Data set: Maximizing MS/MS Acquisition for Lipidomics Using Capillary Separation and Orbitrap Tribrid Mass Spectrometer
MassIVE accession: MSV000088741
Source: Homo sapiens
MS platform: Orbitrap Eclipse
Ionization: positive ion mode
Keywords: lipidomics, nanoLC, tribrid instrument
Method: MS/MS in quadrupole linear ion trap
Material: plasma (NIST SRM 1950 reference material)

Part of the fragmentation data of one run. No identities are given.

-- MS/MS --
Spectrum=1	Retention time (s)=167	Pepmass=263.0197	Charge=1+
56.9090 (52%)
64.9680 (74%)
93.1220 (62%)
99.1241 (48%)
101.0670 (41%)
112.9680 (42%)
119.0870 (54%)
121.0030 (52%)
133.0000 (67%)
144.9441 (68%)
147.1360 (52%)
150.9630 (62%)
161.0020 (44%)
162.8531 (58%)
189.0141 (84%)
204.8391 (49%)
217.0290 (95%)
245.0940 (100%)

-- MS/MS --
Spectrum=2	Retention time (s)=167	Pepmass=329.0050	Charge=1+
54.9840 (8%)
57.0701 (6%)
71.0561 (5%)
91.0670 (100%)
99.0311 (38%)
148.9650 (56%)
175.0540 (6%)
220.9590 (10%)
221.9390 (7%)
223.0600 (15%)
224.8530 (7%)
227.1581 (7%)
240.1751 (9%)
240.9930 (20%)
270.1901 (7%)
277.1211 (7%)
294.9630 (14%)
307.1270 (6%)

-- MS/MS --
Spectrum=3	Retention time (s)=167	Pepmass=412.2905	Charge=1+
57.0030 (31%)
58.9561 (51%)
71.0550 (14%)
86.9930 (53%)
100.0240 (100%)
117.1270 (20%)
171.1820 (13%)
230.8310 (21%)
266.0310 (13%)
268.0581 (16%)
291.1551 (14%)
322.9021 (13%)
328.0980 (32%)
340.1170 (23%)
348.1970 (14%)
374.1170 (13%)
383.9460 (24%)
412.2921 (62%)

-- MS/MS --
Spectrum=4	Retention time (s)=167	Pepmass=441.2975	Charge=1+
58.9760 (40%)
82.9920 (8%)
95.0960 (12%)
99.0540 (100%)
99.9911 (32%)
117.0310 (24%)
163.9360 (9%)
187.0441 (8%)
226.0550 (11%)
227.9421 (8%)
243.8801 (8%)
306.0941 (8%)
351.0461 (12%)
353.0370 (32%)
371.1901 (8%)
382.2601 (13%)
383.1370 (8%)
424.1360 (10%)

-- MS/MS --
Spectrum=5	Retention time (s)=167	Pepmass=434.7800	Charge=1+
74.9660 (5%)
76.9691 (8%)
98.9461 (100%)
101.0621 (5%)
102.0200 (13%)
132.9330 (6%)
201.9820 (14%)
209.2020 (4%)
210.9780 (16%)
212.8740 (5%)
284.1040 (7%)
288.0740 (4%)
314.7540 (6%)
322.8220 (7%)
334.8030 (9%)
347.1431 (4%)
367.2960 (7%)
388.8551 (6%)

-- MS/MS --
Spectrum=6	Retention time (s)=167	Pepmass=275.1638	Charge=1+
56.9270 (57%)
85.0710 (39%)
89.0980 (29%)
105.1381 (40%)
111.1231 (46%)
121.1280 (54%)
123.1420 (71%)
134.9970 (43%)
144.9540 (28%)
147.0441 (61%)
154.9321 (30%)
177.1591 (37%)
182.9050 (28%)
197.0310 (47%)
204.9140 (28%)
215.2350 (75%)
229.1231 (43%)
257.1051 (100%)

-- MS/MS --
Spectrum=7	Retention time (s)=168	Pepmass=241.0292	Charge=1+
57.0071 (68%)
69.0990 (46%)
70.9581 (25%)
83.1110 (45%)
85.0060 (32%)
86.0490 (23%)
95.0370 (40%)
97.0401 (44%)
105.0950 (28%)
107.0150 (36%)
135.0630 (35%)
156.9381 (32%)
158.9601 (45%)
185.0620 (30%)
196.9151 (100%)
213.0800 (67%)
222.8600 (24%)
223.2341 (39%)

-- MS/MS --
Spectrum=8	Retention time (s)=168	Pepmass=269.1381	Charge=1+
54.9580 (39%)
55.9760 (13%)
56.9981 (22%)
58.9031 (8%)
69.0140 (8%)
70.0770 (6%)
70.9941 (19%)
84.1110 (6%)
88.0820 (13%)
90.9900 (7%)
95.0940 (6%)
99.0080 (100%)
100.0011 (82%)
125.0550 (6%)
158.1051 (33%)
188.9460 (7%)
242.1430 (12%)
253.1551 (8%)

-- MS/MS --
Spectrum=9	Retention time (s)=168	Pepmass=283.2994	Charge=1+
54.9691 (11%)
88.1011 (36%)
142.0860 (100%)

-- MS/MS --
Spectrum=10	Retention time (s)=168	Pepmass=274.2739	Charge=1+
56.8910 (5%)
68.9390 (3%)
88.0220 (5%)
99.0500 (11%)
106.0150 (3%)
108.0370 (4%)
108.8771 (4%)
136.0151 (3%)
141.0130 (3%)
142.1690 (5%)
151.1000 (4%)
165.8260 (3%)
192.9530 (3%)
199.1290 (3%)
201.9700 (11%)
256.1730 (11%)
257.1441 (3%)
274.2701 (100%)

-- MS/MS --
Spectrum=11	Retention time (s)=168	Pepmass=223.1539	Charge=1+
73.0201 (14%)
74.9600 (6%)
90.9470 (15%)
93.0040 (11%)
95.1140 (5%)
121.0800 (3%)
149.0101 (100%)
176.9431 (6%)
205.0501 (3%)
209.0030 (7%)

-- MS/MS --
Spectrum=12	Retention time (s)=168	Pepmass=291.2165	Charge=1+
57.0260 (11%)
58.8910 (4%)
84.9530 (4%)
93.1151 (4%)
97.0530 (4%)
101.0250 (100%)
109.0430 (7%)
117.1440 (3%)
121.1191 (3%)
123.1280 (10%)
149.0430 (13%)
193.0681 (5%)
202.0820 (5%)
219.1510 (5%)
229.0950 (6%)
237.0621 (6%)
257.1341 (4%)
275.1550 (8%)

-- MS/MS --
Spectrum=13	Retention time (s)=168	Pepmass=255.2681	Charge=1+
54.9440 (48%)
57.0311 (100%)
69.0410 (53%)
71.0010 (62%)
82.9530 (67%)
85.0420 (57%)
88.1080 (33%)
95.0970 (32%)
97.1340 (54%)
98.9990 (32%)
109.1450 (54%)
114.0040 (38%)
123.0010 (43%)
135.1030 (44%)
136.9901 (29%)
142.0321 (46%)
149.0460 (29%)
159.0461 (42%)

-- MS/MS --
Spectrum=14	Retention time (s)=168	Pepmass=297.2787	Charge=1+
56.9880 (24%)
68.9950 (13%)
70.9600 (11%)
73.0130 (22%)
81.0410 (16%)
83.0931 (14%)
85.0711 (8%)
91.0961 (24%)
92.9950 (8%)
111.0970 (10%)
120.9920 (7%)
225.0310 (48%)
225.9230 (24%)
226.9350 (100%)
229.0920 (17%)
279.1870 (5%)
281.0080 (14%)
283.0560 (25%)

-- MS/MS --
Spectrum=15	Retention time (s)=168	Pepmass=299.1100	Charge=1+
56.9640 (38%)
70.8930 (11%)
83.0790 (30%)
85.0301 (16%)
95.0560 (22%)
99.0510 (17%)
109.1010 (18%)
110.9030 (15%)
119.0861 (13%)
158.0700 (11%)
163.0930 (17%)
199.1100 (10%)
227.0561 (21%)
229.0380 (12%)
253.1171 (16%)
280.9840 (100%)
282.9001 (42%)
284.9380 (15%)

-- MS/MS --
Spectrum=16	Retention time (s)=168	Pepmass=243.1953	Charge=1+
55.0110 (100%)
57.0370 (43%)
66.9011 (30%)
68.9791 (28%)
71.0260 (26%)
81.0320 (49%)
85.0340 (38%)
95.0471 (26%)
102.0120 (49%)
105.0170 (31%)
109.1040 (29%)
112.9671 (88%)
145.1530 (31%)
158.9881 (45%)
173.1170 (36%)
197.2070 (36%)
202.0000 (48%)
226.1401 (48%)

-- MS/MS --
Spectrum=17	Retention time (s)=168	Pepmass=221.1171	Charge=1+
56.9460 (5%)
72.9341 (100%)
74.0110 (53%)
80.0060 (4%)
87.1110 (10%)
90.9481 (97%)
92.0210 (48%)
95.0070 (11%)
95.9730 (11%)
105.1001 (4%)
106.0290 (6%)
138.0780 (5%)
142.9451 (9%)
143.9131 (5%)
147.9340 (4%)
162.0270 (7%)
194.1301 (6%)
204.0960 (55%)

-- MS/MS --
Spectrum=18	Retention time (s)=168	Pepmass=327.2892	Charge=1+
56.9960 (10%)
66.9841 (5%)
81.1100 (3%)
85.1110 (5%)
95.0260 (10%)
97.0270 (4%)
98.9641 (100%)
113.0890 (5%)
152.9900 (20%)
170.9861 (3%)
175.0890 (7%)
215.2190 (5%)
229.0120 (3%)
233.0121 (31%)
251.1060 (20%)
291.1880 (4%)

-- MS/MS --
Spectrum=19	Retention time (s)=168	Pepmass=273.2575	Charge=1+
66.9291 (25%)
68.9310 (34%)
81.0470 (38%)
83.1140 (28%)
109.1140 (41%)
118.9951 (25%)
121.1210 (28%)
129.0871 (25%)
135.0881 (31%)
171.0460 (35%)
175.0050 (44%)
185.0480 (27%)
189.0151 (27%)
199.1220 (32%)
203.1991 (32%)
213.0031 (29%)
215.2071 (39%)
255.1931 (100%)

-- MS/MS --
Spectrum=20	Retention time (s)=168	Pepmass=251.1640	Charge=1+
56.9780 (65%)
58.9790 (100%)
59.9880 (39%)
80.9840 (11%)
95.0470 (19%)
99.0720 (11%)
101.0170 (43%)
148.9560 (33%)
149.8560 (15%)
151.0810 (18%)
154.0200 (15%)
175.0781 (16%)
193.0890 (34%)
195.9100 (41%)
223.9250 (13%)
228.8700 (15%)
234.0300 (44%)
235.1790 (80%)

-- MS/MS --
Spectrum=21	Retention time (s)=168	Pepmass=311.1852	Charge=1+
57.0361 (11%)
73.0940 (20%)
83.0471 (3%)
84.9690 (4%)
91.0880 (17%)
97.0841 (4%)
111.0990 (3%)
221.1030 (82%)
225.0670 (44%)
227.0590 (8%)
238.1800 (4%)
238.9951 (100%)
292.9821 (3%)

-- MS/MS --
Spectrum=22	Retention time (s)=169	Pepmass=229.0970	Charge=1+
54.9240 (20%)
69.0960 (33%)
83.0010 (19%)
88.1220 (19%)
100.0850 (100%)
101.1050 (76%)
108.0270 (57%)
109.0510 (74%)
115.0190 (18%)
121.0830 (26%)
127.0720 (20%)
148.0080 (21%)
151.9591 (19%)
157.1231 (18%)
183.9590 (28%)
195.1391 (38%)
201.9520 (73%)
211.9991 (26%)

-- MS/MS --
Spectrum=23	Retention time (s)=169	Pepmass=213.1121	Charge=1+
54.9280 (14%)
56.9180 (35%)
69.0540 (9%)
70.9040 (7%)
72.0540 (9%)
76.9580 (10%)
85.9861 (16%)
88.0120 (23%)
93.1180 (13%)
95.0210 (100%)
98.9880 (13%)
99.9370 (11%)
105.0330 (28%)
121.0161 (23%)
139.9990 (8%)
140.8870 (42%)
158.0371 (27%)
186.0720 (31%)

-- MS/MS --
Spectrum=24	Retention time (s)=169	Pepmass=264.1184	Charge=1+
55.0560 (31%)
57.0290 (43%)
99.0640 (38%)
100.9340 (56%)
120.0110 (33%)
130.9380 (22%)
147.0801 (39%)
148.9270 (30%)
171.0420 (24%)
182.8341 (22%)
201.0000 (26%)
203.9990 (51%)
217.8020 (25%)
219.0340 (36%)
221.2040 (27%)
222.0850 (100%)
228.7770 (25%)
246.0630 (48%)

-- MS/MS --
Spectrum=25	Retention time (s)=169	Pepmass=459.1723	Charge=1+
73.0070 (24%)
81.0031 (13%)
92.0700 (13%)
149.0040 (57%)
150.0470 (34%)
166.9830 (60%)
221.1000 (49%)
221.9980 (85%)
225.0510 (100%)
226.1210 (83%)
239.1400 (79%)
240.0850 (79%)
286.1051 (17%)
295.0760 (22%)
296.0291 (18%)
298.9250 (59%)
299.9970 (58%)
356.1750 (14%)

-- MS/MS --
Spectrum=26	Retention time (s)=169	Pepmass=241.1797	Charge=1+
55.0470 (26%)
56.9050 (26%)
80.9760 (15%)
86.0820 (31%)
95.0940 (12%)
97.0621 (23%)
100.0460 (16%)
109.1020 (14%)
141.0350 (12%)
156.8560 (47%)
158.9951 (32%)
181.0290 (19%)
185.0631 (15%)
196.9771 (100%)
199.0420 (13%)
212.9350 (31%)
215.0990 (12%)
223.1360 (26%)

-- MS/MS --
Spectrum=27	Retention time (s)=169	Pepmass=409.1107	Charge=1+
56.9650 (6%)
126.9971 (6%)
167.0440 (6%)
195.1090 (7%)
210.7670 (5%)
229.0260 (100%)
243.7981 (7%)
246.9261 (7%)
270.9970 (71%)
272.9171 (12%)
327.1571 (6%)
338.2590 (6%)
345.0080 (5%)
345.3270 (8%)
348.9240 (5%)
359.0140 (6%)
373.3660 (10%)
391.2490 (12%)

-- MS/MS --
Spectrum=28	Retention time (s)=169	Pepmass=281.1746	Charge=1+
56.9540 (44%)
73.0220 (38%)
82.9980 (23%)
95.0210 (17%)
97.0470 (16%)
107.0781 (26%)
108.9890 (21%)
123.0141 (16%)
133.0640 (14%)
135.0930 (13%)
150.0090 (13%)
150.9700 (38%)
207.1101 (21%)
220.9330 (18%)
245.2380 (22%)
262.9991 (12%)
264.9931 (70%)
266.8411 (100%)

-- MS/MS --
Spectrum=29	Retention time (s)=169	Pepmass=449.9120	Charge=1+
98.9461 (100%)
169.1170 (40%)
178.9210 (38%)
207.0320 (53%)
208.7560 (43%)
210.7651 (87%)
212.9601 (33%)
239.9161 (36%)
248.2331 (33%)
301.0361 (42%)
313.9510 (42%)
318.6900 (29%)
320.8091 (54%)
333.8240 (34%)
337.8590 (35%)
355.1260 (87%)
377.2780 (41%)
415.0750 (48%)

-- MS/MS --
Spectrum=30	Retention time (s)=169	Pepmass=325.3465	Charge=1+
55.0120 (24%)
56.9310 (100%)
68.9971 (61%)
71.0631 (46%)
83.0970 (48%)
84.9660 (38%)
90.9460 (35%)
95.0690 (29%)
96.9710 (43%)
109.0970 (36%)
111.1171 (68%)
124.9300 (27%)
134.9800 (33%)
145.0700 (25%)
213.0681 (31%)
237.1110 (27%)
289.1211 (25%)
307.1620 (75%)

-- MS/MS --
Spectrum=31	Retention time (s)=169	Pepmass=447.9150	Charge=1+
72.9711 (32%)
91.0230 (27%)
92.0570 (14%)
98.9560 (100%)
149.1100 (28%)
208.9310 (73%)
226.9390 (25%)
318.9321 (18%)
320.7860 (24%)
343.9141 (24%)
359.1060 (14%)
360.0980 (18%)
360.6570 (17%)
361.0391 (29%)
361.7190 (21%)
362.1130 (100%)
380.2220 (20%)
391.7220 (15%)

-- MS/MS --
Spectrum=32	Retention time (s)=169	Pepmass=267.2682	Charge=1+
56.9530 (91%)
69.0630 (24%)
81.0171 (33%)
83.0180 (48%)
85.0191 (44%)
95.0970 (47%)
99.0050 (58%)
104.9630 (35%)
109.1490 (76%)
119.0821 (31%)
121.1510 (24%)
125.1000 (38%)
133.1690 (22%)
147.0040 (23%)
179.1740 (39%)
221.1860 (24%)
226.0891 (22%)
249.1440 (100%)

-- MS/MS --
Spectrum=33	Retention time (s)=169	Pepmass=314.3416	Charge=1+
54.9341 (72%)
56.9611 (5%)
78.9920 (4%)
81.0361 (40%)
91.0691 (96%)
99.0420 (10%)
99.9641 (3%)
149.0410 (40%)
149.9430 (34%)
152.9700 (4%)
225.1290 (100%)

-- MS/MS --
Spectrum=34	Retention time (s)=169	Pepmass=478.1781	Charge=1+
90.9890 (23%)
149.0230 (37%)
151.0640 (23%)
167.0140 (47%)
169.0231 (23%)
221.0511 (57%)
223.0341 (62%)
225.0210 (67%)
227.0020 (70%)
239.1460 (87%)
240.1940 (34%)
241.1451 (75%)
295.1970 (29%)
297.0610 (61%)
298.8830 (26%)
300.0030 (34%)
301.0131 (77%)
371.1460 (100%)

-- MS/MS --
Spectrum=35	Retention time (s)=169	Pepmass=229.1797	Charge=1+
55.0241 (13%)
57.0011 (6%)
68.9761 (25%)
81.0610 (3%)
83.1150 (10%)
88.0860 (10%)
100.0731 (100%)
101.0530 (4%)
105.0840 (6%)
108.0181 (53%)
109.0721 (5%)
111.1530 (4%)
114.0181 (15%)
114.9951 (12%)
123.1490 (4%)
142.0281 (4%)
150.9760 (10%)
183.1040 (6%)

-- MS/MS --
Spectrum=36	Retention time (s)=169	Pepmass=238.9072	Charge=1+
44.9130 (31%)
56.9831 (19%)
58.9660 (8%)
72.9810 (31%)
91.0471 (53%)
95.0560 (8%)
105.0490 (35%)
109.1221 (9%)
121.0820 (10%)
123.0710 (24%)
124.9720 (8%)
132.9820 (13%)
137.0510 (6%)
161.0381 (11%)
163.0310 (13%)
165.0120 (10%)
193.1480 (7%)
221.0421 (100%)

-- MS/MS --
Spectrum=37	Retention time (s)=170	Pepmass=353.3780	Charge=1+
56.9860 (86%)
58.9040 (19%)
69.0071 (28%)
70.9801 (38%)
94.9641 (27%)
99.0260 (100%)
99.9701 (53%)
105.0451 (19%)
121.0700 (20%)
122.9351 (25%)
136.1700 (33%)
161.0341 (29%)
163.0930 (30%)
209.1030 (34%)
215.1190 (22%)
291.2980 (21%)
293.0580 (34%)
335.2691 (25%)

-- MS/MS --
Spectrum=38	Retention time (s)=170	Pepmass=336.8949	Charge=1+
86.9920 (100%)
99.0820 (36%)
119.9710 (27%)
150.9930 (26%)
184.8481 (27%)
188.8430 (33%)
223.7390 (27%)
235.0331 (30%)
238.8360 (24%)
259.1011 (28%)
263.1870 (24%)
269.1290 (28%)
277.2391 (63%)
291.0211 (32%)
292.9350 (46%)
309.0070 (54%)
311.2691 (29%)
319.3070 (33%)

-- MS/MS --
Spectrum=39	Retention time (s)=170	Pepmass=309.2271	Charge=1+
56.9390 (8%)
69.0050 (4%)
71.0451 (4%)
73.0270 (21%)
81.0041 (4%)
91.0580 (27%)
100.9781 (4%)
109.0800 (6%)
221.1210 (94%)
223.0670 (4%)
225.0201 (44%)
227.1550 (4%)
239.0511 (100%)

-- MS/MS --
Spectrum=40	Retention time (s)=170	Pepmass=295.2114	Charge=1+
56.9950 (7%)
73.0250 (22%)
91.0151 (23%)
225.0331 (100%)
226.9931 (17%)

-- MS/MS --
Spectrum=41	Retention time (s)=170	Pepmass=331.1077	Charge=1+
56.9800 (9%)
73.0930 (4%)
91.1030 (11%)
92.1250 (4%)
98.9460 (100%)
108.0600 (45%)
109.0971 (7%)
110.9561 (4%)
116.9940 (9%)
149.0210 (9%)
175.0880 (5%)
177.0741 (7%)
228.7830 (7%)
229.1570 (7%)
238.0950 (5%)
270.9410 (14%)
278.0041 (5%)
313.1420 (7%)

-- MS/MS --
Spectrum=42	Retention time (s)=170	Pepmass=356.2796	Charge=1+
56.9221 (27%)
68.9370 (8%)
70.9521 (10%)
73.0300 (71%)
75.0860 (6%)
85.1051 (8%)
91.0720 (72%)
91.9590 (23%)
96.9940 (6%)
107.8700 (11%)
161.0771 (17%)
229.0281 (7%)
269.9940 (19%)
284.8440 (29%)
285.1711 (20%)
286.0270 (100%)
320.3860 (6%)
321.1600 (8%)

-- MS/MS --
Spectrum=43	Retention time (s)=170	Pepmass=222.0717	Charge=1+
72.9781 (100%)
74.0010 (66%)
86.9880 (18%)
91.0691 (97%)
92.0670 (51%)
95.1090 (9%)
96.0720 (15%)
121.0260 (4%)
123.9881 (5%)
138.1150 (9%)
139.9410 (4%)
162.0280 (8%)
165.9000 (4%)
176.0391 (4%)
180.0370 (6%)
203.9921 (55%)
207.0751 (5%)
208.0340 (6%)

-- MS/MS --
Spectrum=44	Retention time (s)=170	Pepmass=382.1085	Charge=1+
91.1170 (10%)
100.9371 (17%)
115.0921 (17%)
149.0770 (8%)
163.9921 (29%)
189.8750 (12%)
197.1590 (12%)
212.9031 (8%)
241.0370 (100%)
259.1140 (32%)
278.1201 (12%)
279.0771 (12%)
281.8210 (11%)
321.9250 (9%)
325.6730 (10%)
335.9160 (15%)
338.6530 (9%)
347.2060 (9%)

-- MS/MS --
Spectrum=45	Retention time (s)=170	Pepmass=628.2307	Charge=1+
150.9740 (39%)
220.9880 (37%)
222.9391 (79%)
225.1300 (43%)
226.0230 (25%)
226.9840 (100%)
239.1091 (31%)
241.0111 (91%)
297.1430 (100%)
299.1490 (60%)
300.9380 (29%)
354.9780 (36%)
359.2870 (37%)
370.9940 (30%)
372.0251 (52%)
373.0760 (32%)
514.1841 (25%)
543.3190 (30%)

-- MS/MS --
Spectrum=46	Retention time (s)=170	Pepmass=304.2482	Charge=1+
69.0261 (53%)
83.0120 (3%)
88.0260 (4%)
99.1191 (18%)
101.1380 (3%)
111.0881 (100%)
113.0550 (32%)
116.9730 (4%)
141.9560 (5%)
199.0670 (6%)
215.0980 (6%)
224.9781 (3%)
258.0630 (4%)
286.0871 (3%)

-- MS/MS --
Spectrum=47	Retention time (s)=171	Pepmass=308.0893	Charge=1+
58.9961 (13%)
72.9620 (22%)
80.9541 (9%)
90.8710 (20%)
99.0461 (7%)
101.0620 (100%)
109.0940 (9%)
115.0910 (10%)
121.0790 (35%)
122.1550 (12%)
128.8820 (12%)
213.9961 (11%)
216.1551 (6%)
218.0330 (8%)
248.9630 (34%)
272.2030 (15%)
290.2610 (7%)
291.2740 (15%)

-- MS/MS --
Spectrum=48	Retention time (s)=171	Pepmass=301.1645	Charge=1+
99.0471 (44%)
113.0260 (37%)
141.0750 (19%)
147.1041 (23%)
161.0160 (19%)
164.8921 (18%)
214.8091 (30%)
216.0830 (53%)
218.7960 (16%)
223.1310 (19%)
241.0360 (21%)
241.9930 (100%)
254.7810 (16%)
255.1440 (47%)
256.8320 (25%)
260.1980 (19%)
282.8900 (34%)
283.2280 (25%)

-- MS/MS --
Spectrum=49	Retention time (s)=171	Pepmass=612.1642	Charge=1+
73.0760 (21%)
167.0140 (21%)
220.9860 (14%)
222.7820 (11%)
238.9790 (14%)
240.7830 (11%)
285.3031 (11%)
286.9971 (13%)
298.8990 (21%)
354.9030 (49%)
355.2751 (51%)
356.2780 (49%)
357.0041 (100%)
417.0981 (17%)
476.1240 (11%)
491.0160 (19%)
500.0510 (12%)
524.7060 (10%)

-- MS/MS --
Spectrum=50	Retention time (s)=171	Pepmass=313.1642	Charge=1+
54.9240 (64%)
57.0130 (5%)
79.0301 (4%)
81.0971 (36%)
91.0680 (100%)
92.0431 (57%)
98.9970 (10%)
149.0040 (38%)
149.9760 (33%)
153.1300 (4%)
225.1600 (85%)
226.0450 (5%)

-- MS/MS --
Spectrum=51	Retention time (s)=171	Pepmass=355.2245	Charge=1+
56.9530 (5%)
66.9160 (4%)
72.9670 (69%)
74.9800 (6%)
86.9771 (3%)
91.0490 (72%)
95.1240 (4%)
268.9181 (18%)
284.9890 (100%)
302.8710 (5%)

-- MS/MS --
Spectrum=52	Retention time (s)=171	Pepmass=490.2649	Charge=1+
83.1080 (12%)
98.8940 (100%)
100.1390 (16%)
122.9300 (15%)
257.9390 (23%)
262.3220 (17%)
290.8801 (13%)
313.3310 (12%)
318.3290 (15%)
328.1381 (21%)
328.9441 (13%)
409.0680 (12%)
420.2180 (13%)
427.1850 (14%)
443.8891 (18%)
448.3511 (13%)
453.1390 (14%)
472.1300 (13%)

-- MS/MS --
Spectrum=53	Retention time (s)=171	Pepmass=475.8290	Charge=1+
73.0431 (12%)
91.0400 (11%)
149.0031 (44%)
166.9380 (38%)
221.1071 (80%)
225.0800 (78%)
227.0411 (15%)
239.0291 (100%)
281.0030 (16%)
295.0270 (68%)
299.0190 (66%)
299.6871 (3%)
313.0960 (11%)
355.0960 (20%)
369.1530 (64%)
387.1111 (3%)

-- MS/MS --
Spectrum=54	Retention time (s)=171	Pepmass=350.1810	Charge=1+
71.0620 (24%)
81.0240 (25%)
99.0171 (73%)
113.1120 (21%)
121.9470 (18%)
122.9830 (29%)
133.1251 (55%)
135.0741 (43%)
143.1430 (34%)
147.0341 (56%)
148.0701 (29%)
150.0141 (17%)
171.1171 (100%)
209.1000 (50%)
267.8331 (18%)
298.2711 (16%)
314.9680 (18%)
332.1431 (16%)

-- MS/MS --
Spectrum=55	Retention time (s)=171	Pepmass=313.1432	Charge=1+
54.9401 (42%)
55.9221 (13%)
56.9580 (40%)
69.0050 (19%)
81.1090 (41%)
91.0511 (92%)
92.0200 (48%)
92.9810 (16%)
96.9621 (17%)
139.0970 (73%)
148.9771 (55%)
149.9630 (16%)
151.0180 (27%)
185.0780 (27%)
203.0710 (100%)
224.9380 (30%)
226.1130 (48%)
226.9530 (17%)

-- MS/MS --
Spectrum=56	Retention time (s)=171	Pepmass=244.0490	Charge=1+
55.0140 (100%)
68.9610 (5%)
73.0161 (25%)
83.0851 (98%)
85.0881 (8%)
108.9560 (6%)
111.9970 (12%)
132.0470 (9%)
141.1240 (8%)
142.0731 (6%)
160.0400 (31%)
161.9731 (7%)
170.0380 (6%)
187.9950 (8%)
198.0901 (7%)
215.8661 (8%)
216.2160 (11%)
234.0240 (5%)

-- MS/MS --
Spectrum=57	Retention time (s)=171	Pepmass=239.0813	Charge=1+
56.9911 (43%)
58.9040 (11%)
68.9740 (10%)
72.9980 (32%)
81.0510 (11%)
83.0160 (12%)
89.0290 (40%)
91.0080 (80%)
95.0890 (25%)
105.0311 (43%)
119.0711 (17%)
121.1071 (11%)
123.0471 (36%)
133.1510 (15%)
136.9890 (11%)
163.1600 (15%)
193.2410 (10%)
221.0820 (100%)

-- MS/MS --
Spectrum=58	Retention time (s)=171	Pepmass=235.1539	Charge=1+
56.9801 (100%)
59.0130 (3%)
95.0301 (5%)
100.9210 (5%)
109.0000 (4%)
121.0711 (4%)
123.0981 (7%)
133.0920 (3%)
135.1331 (3%)
161.0780 (4%)
175.0770 (3%)
179.0540 (93%)
189.0471 (3%)
217.1950 (5%)

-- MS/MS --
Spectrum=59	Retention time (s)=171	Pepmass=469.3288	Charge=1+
99.0980 (12%)
113.9600 (6%)
137.1550 (5%)
141.9881 (13%)
155.1260 (6%)
170.9820 (5%)
181.9150 (6%)
210.1701 (12%)
324.1620 (6%)
329.2590 (10%)
332.0421 (7%)
337.1770 (6%)
346.7070 (6%)
347.0200 (6%)
351.9240 (7%)
451.2401 (15%)
453.9310 (7%)
469.3290 (100%)

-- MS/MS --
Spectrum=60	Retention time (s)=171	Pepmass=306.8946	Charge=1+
58.9751 (11%)
91.0431 (25%)
98.9250 (7%)
101.0970 (7%)
109.1120 (5%)
121.0790 (100%)
135.1201 (6%)
148.9421 (7%)
162.9880 (8%)
189.1200 (6%)
202.9210 (9%)
212.9680 (54%)
217.1161 (6%)
219.0880 (5%)
242.8891 (8%)
247.1351 (11%)
249.0901 (5%)
289.1441 (11%)
